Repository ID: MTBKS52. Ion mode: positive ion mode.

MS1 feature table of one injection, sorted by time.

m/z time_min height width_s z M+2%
141.984 12.51 2.6e1 3 - -
128.950 12.51 2.7e1 6 - -
101.069 12.51 1.4e1 11 - -
522.349 12.52 6.4e1 15 - -
517.363 12.52 1.7e1 5 - -
125.966 12.52 1.6e1 8 - -
241.881 12.53 4.4e1 20 - -
165.980 12.53 2.3e1 5 - -
117.957 12.53 1.8e1 12 - -
245.875 12.53 1.6e1 5 - -
124.958 12.53 1.1e1 2 - -
101.007 12.53 1.0e1 5 - -
184.984 12.54 5.9e1 5 - -
143.957 12.54 5.6e1 27 - -
112.514 12.55 2.8e1 12 - -
140.994 12.56 3.8e1 7 - -
144.980 12.57 1.7e1 8 - -
138.971 12.57 1.4e1 3 - -
302.141 12.58 1.1e1 3 - -
223.985 12.59 2.8e1 7 - -
523.344 12.59 2.0e1 3 - -
149.023 12.59 1.4e1 6 - -
182.961 12.60 4.5e1 9 - -
182.966 12.62 5.4e1 8 - -
115.962 12.62 3.1e1 13 - -
140.952 12.62 2.1e1 3 - -
154.964 12.63 2.6e1 12 - -
145.952 12.63 2.4e1 7 - -
130.969 12.63 1.9e1 4 - -
100.011 12.63 1.8e1 7 - -
111.520 12.64 3.7e1 7 - -
128.949 12.64 3.0e1 7 - -
142.985 12.65 2.4e1 4 - -
143.067 12.65 1.7e1 4 - -
186.961 12.66 4.8e1 6 - -
149.019 12.66 2.0e1 8 - -
523.354 12.66 1.7e1 3 - -
138.975 12.66 1.6e1 6 - -
184.982 12.68 4.9e1 6 - -
429.315 12.68 2.3e1 4 - -
137.965 12.68 1.6e1 9 - -
101.068 12.68 1.8e1 9 - -
245.878 12.68 1.4e1 3 - -
124.956 12.69 1.1e1 8 - -
100.012 12.70 2.0e1 3 - -
117.960 12.70 1.6e1 9 - -
128.952 12.71 2.5e1 4 - -
141.960 12.72 6.6e1 5 - -
140.950 12.72 3.2e1 14 - -
157.084 12.72 2.1e1 18 - -
178.988 12.72 1.2e1 4 - -
115.965 12.73 3.7e1 15 - -
523.344 12.73 1.5e1 4 - -
223.989 12.74 2.8e1 7 - -
429.308 12.76 3.3e1 11 - -
112.514 12.76 2.8e1 11 - -
101.506 12.77 1.2e1 5 - -
149.026 12.77 1.2e1 4 - -
153.951 12.77 1.0e1 3 - -
223.984 12.78 2.8e1 5 - -
301.143 12.78 1.4e1 3 - -
128.950 12.79 3.3e1 20 - -
139.987 12.80 6.8e1 20 - -
156.981 12.81 1.4e1 7 - -
138.971 12.82 1.5e1 5 - -
143.069 12.82 1.1e1 2 - -
139.985 12.83 7.1e1 6 - -
223.988 12.83 2.3e1 5 - -
517.382 12.84 1.1e1 4 - -
184.985 12.85 6.0e1 7 - -
158.962 12.85 5.6e1 7 - -
140.992 12.85 3.6e1 16 - -
101.008 12.86 1.3e1 6 - -
241.883 12.87 4.3e1 10 - -
165.985 12.87 2.6e1 8 - -
101.068 12.87 1.5e1 5 - -
284.901 12.87 1.3e1 5 - -
154.966 12.88 3.6e1 4 - -
130.960 12.88 1.3e1 3 - -
429.315 12.90 4.6e1 7 - -
178.987 12.90 1.1e1 5 - -
224.984 12.90 1.0e1 6 - -
113.013 12.92 3.1e1 24 - -
101.071 12.92 1.6e1 9 - -
117.955 12.92 1.6e1 10 - -
125.965 12.94 1.6e1 5 - -
313.904 12.94 1.4e1 4 - -
143.960 12.95 5.6e1 21 - -
157.081 12.95 1.5e1 3 - -
223.982 12.95 2.4e1 3 - -
711.465 12.95 1.5e1 4 - -
144.984 12.96 1.7e1 6 - -
140.953 12.97 3.5e1 5 - -
156.989 12.98 1.2e1 11 - -
113.963 12.99 4.6e1 25 - -
186.971 12.99 4.5e1 4 - -
145.954 12.99 3.1e1 3 - -
115.965 12.99 2.7e1 2 - -
140.995 13.00 3.4e1 6 - -
178.984 13.00 1.6e1 4 - -
143.063 13.00 1.3e1 7 - -
241.887 13.01 3.4e1 5 - -
100.509 13.02 5.6e1 5 - -
101.961 13.02 1.4e1 3 - -
141.986 13.03 3.5e1 4 - -
157.084 13.04 1.9e1 5 - -
241.881 13.05 3.5e1 3 - -
101.504 13.05 1.1e1 8 - -
243.883 13.07 2.6e1 3 - -
108.959 13.07 1.1e1 4 - -
154.966 13.08 2.7e1 5 - -
145.949 13.09 2.7e1 6 - -
158.962 13.10 4.3e1 17 - -
337.271 13.10 1.5e1 4 - -
153.954 13.10 1.2e1 8 - -
178.988 13.10 1.1e1 3 - -
112.515 13.11 3.4e1 25 - -
101.067 13.11 1.9e1 9 - -
182.962 13.12 6.4e1 8 - -
223.985 13.12 3.6e1 11 - -
531.396 13.12 3.5e1 10 - -
115.961 13.13 3.4e1 6 - -
141.956 13.14 5.7e1 4 - -
111.977 13.14 1.5e1 7 - -
896.462 13.14 1.3e1 5 - -
184.982 13.16 6.1e1 28 - -
165.982 13.16 2.7e1 3 - -
895.481 13.17 3.5e1 6 - -
138.971 13.17 2.1e1 4 - -
101.008 13.17 1.7e1 3 - -
138.965 13.17 1.6e1 7 - -
125.967 13.17 1.3e1 5 - -
117.963 13.17 1.3e1 3 - -
113.011 13.18 3.2e1 6 - -
245.876 13.18 1.3e1 5 - -
385.287 13.18 1.3e1 4 - -
115.967 13.19 3.0e1 3 - -
223.991 13.19 2.7e1 5 - -
143.959 13.20 6.9e1 13 - -
100.009 13.21 2.2e1 16 - -
130.964 13.22 1.8e1 8 - -
140.996 13.23 3.8e1 3 - -
284.912 13.23 1.7e1 4 - -
145.950 13.24 3.0e1 5 - -
141.955 13.25 5.1e1 20 - -
241.883 13.25 3.5e1 10 - -
145.955 13.26 3.1e1 4 - -
165.981 13.28 2.7e1 11 - -
142.987 13.28 2.2e1 5 - -
128.947 13.28 1.5e1 4 - -
487.351 13.28 1.0e1 4 - -
130.962 13.29 1.2e1 3 - -
115.964 13.30 3.2e1 30 - -
224.994 13.30 1.1e1 3 - -
157.083 13.32 2.2e1 11 - -
126.966 13.32 1.1e1 8 - -
195.994 13.35 1.2e1 4 - -
141.984 13.36 4.2e1 8 - -
145.948 13.36 2.2e1 6 - -
125.965 13.36 1.5e1 7 - -
473.270 13.36 1.1e1 2 - -
113.962 13.37 3.1e1 8 - -
142.990 13.37 2.3e1 5 - -
140.992 13.38 4.2e1 4 - -
101.071 13.38 2.2e1 21 - -
100.956 13.38 1.4e1 4 - -
443.342 13.39 1.3e1 3 - -
108.963 13.39 1.1e1 7 - -
615.403 13.40 1.2e1 5 - -
140.996 13.42 3.8e1 3 - -
111.977 13.42 1.4e1 6 - -
337.276 13.43 1.2e1 5 - -
241.880 13.44 3.4e1 4 - -
142.988 13.44 2.2e1 6 - -
465.254 13.44 1.6e1 8 - -
143.958 13.44 6.7e1 9 - -
243.884 13.44 4.7e1 14 - -
443.328 13.44 1.0e1 4 - -
223.986 13.45 4.2e1 10 - -
140.951 13.45 2.6e1 7 - -
311.253 13.46 3.9e1 13 - -
138.975 13.46 1.8e1 3 - -
158.963 13.47 3.8e1 7 - -
125.969 13.47 1.5e1 3 - -
182.960 13.48 5.3e1 3 - -
158.960 13.48 3.2e1 4 - -
157.079 13.48 2.3e1 4 - -
153.955 13.49 1.4e1 6 - -
108.959 13.50 1.5e1 3 - -
101.506 13.50 1.3e1 17 - -
143.068 13.50 1.2e1 6 - -
245.883 13.51 1.2e1 4 - -
256.908 13.52 1.5e1 6 - -
101.009 13.52 1.3e1 10 - -
443.315 13.54 1.4e1 6 - -
157.083 13.55 1.8e1 3 - -
158.965 13.55 3.5e1 4 - -
112.516 13.56 3.3e1 19 - -
113.964 13.56 3.0e1 25 - -
142.990 13.56 1.9e1 3 - -
